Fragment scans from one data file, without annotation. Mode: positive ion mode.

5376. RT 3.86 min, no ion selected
184.1000 100

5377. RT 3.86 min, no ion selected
184.1000 100

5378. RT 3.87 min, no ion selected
551.5000 100

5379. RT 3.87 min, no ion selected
549.5000 100

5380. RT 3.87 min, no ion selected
184.1000 100

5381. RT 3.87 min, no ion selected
184.1000 100

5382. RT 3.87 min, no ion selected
184.1000 100

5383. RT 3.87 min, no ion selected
184.1000 100

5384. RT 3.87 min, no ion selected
184.1000 100

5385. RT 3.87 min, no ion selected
346.3000 100

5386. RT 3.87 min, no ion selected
627.5000 100

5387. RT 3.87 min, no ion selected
605.6000 100

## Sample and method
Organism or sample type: Mus musculus
Mass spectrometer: Agilent 6460 QQQ
Sample: treatment: MED1 low-complexity domain with 150 nM RNA; material: liver metabolite extract with MED1 condensates; metabolite timing: added before incubation; fraction: aqueous; extract: no heat step; method: standard dilution 1 in 20
Dataset: Biomolecular condensates create phospholipid-enriched microenvironments (Part 6)
